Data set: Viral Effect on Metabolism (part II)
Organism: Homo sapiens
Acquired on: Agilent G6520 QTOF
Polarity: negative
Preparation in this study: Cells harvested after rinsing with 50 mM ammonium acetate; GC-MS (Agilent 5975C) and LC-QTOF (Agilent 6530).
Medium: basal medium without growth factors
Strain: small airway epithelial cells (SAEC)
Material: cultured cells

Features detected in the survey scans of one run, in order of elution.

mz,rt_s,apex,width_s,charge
352.854,192,1.0e3,18,-
807.988,192,8.4e2,19,-
192.902,193,8.8e2,36,-
194.987,194,1.4e3,20,-
381.373,194,1.4e3,13,-
265.025,194,1.2e3,39,-
174.953,194,1.1e3,8,-
351.093,194,1.0e3,45,-
653.300,195,1.4e3,13,1
429.124,195,9.1e2,22,-
263.044,196,1.7e3,17,-
202.053,196,1.4e3,41,-
388.814,196,9.7e2,30,-
194.057,196,9.5e2,20,-
341.022,196,9.0e2,16,-
389.001,197,1.2e3,8,-
61.989,197,1.1e3,50,-
908.052,197,9.9e2,60,-
285.269,197,8.1e2,9,-
365.263,198,1.5e3,11,-
174.060,198,1.1e3,13,-
470.998,199,9.8e2,28,-
345.087,199,8.9e2,21,-
116.998,199,8.5e2,38,-
101.022,200,8.0e2,15,-
344.982,201,1.5e3,11,-
248.049,201,1.4e3,23,-
194.906,201,1.3e3,20,-
433.288,201,1.2e3,19,-
282.251,201,9.4e2,9,-
447.268,201,8.7e2,11,-
275.104,202,1.4e3,37,-
248.052,202,1.3e3,12,-
351.096,202,1.1e3,11,-
257.046,202,9.8e2,10,-
432.272,203,1.5e3,15,-
194.985,203,1.4e3,22,-
365.108,203,1.1e3,30,-
327.014,203,1.0e3,10,-
272.073,203,8.5e2,14,-
353.342,204,1.1e3,11,-
379.079,204,1.1e3,17,-
186.973,204,1.1e3,10,-
352.858,204,7.7e2,9,-
316.060,204,7.7e2,13,-
354.852,205,1.2e3,31,-
246.046,205,1.2e3,15,-
220.066,205,8.1e2,23,-
250.985,207,8.2e2,8,-
122.974,209,1.4e3,6,-
174.067,209,1.1e3,6,-
289.076,209,1.1e3,20,-
394.988,210,1.7e3,6,-
594.978,210,1.6e3,5,-
199.179,210,1.5e3,6,-
275.115,210,1.5e3,6,-
430.986,210,1.3e3,6,-
235.010,210,1.0e3,5,-
258.931,210,1.0e3,5,-
134.980,210,7.9e2,9,-
210.928,211,1.3e3,10,-
429.136,211,1.1e3,6,-
325.322,211,1.0e3,6,-
98.958,211,8.7e2,6,-
325.034,212,1.4e3,6,-
138.949,212,1.4e3,6,-
205.063,212,1.4e3,6,-
208.943,212,1.3e3,6,-
173.966,212,1.1e3,6,-
365.121,212,9.6e2,6,-
307.031,212,7.6e2,6,-
281.258,213,1.5e3,6,-
269.054,213,1.4e3,6,-
176.991,213,1.3e3,6,-
694.978,213,1.2e3,4,-
530.984,213,9.8e2,5,-
129.098,213,8.6e2,6,-
351.107,213,8.1e2,6,-
144.998,213,7.7e2,6,-
881.023,216,1.4e3,65,-
429.122,216,1.4e3,24,-
61.989,216,1.4e3,118,-
430.977,216,1.3e3,9,-
173.959,216,1.1e3,5,-
312.298,216,1.1e3,8,-
194.934,217,1.5e3,10,-
186.977,217,9.4e2,6,-
419.243,217,8.2e2,9,-
549.320,217,7.6e2,12,-
132.996,218,1.0e3,8,-
379.078,219,1.3e3,7,-
291.101,219,1.2e3,24,-
307.013,219,1.1e3,12,-
315.253,219,9.4e2,28,-
257.046,220,1.2e3,9,-
174.956,221,1.2e3,48,-
344.984,221,1.2e3,9,-
322.166,221,1.2e3,12,-
135.971,222,1.5e3,21,-
297.277,223,1.3e3,11,-
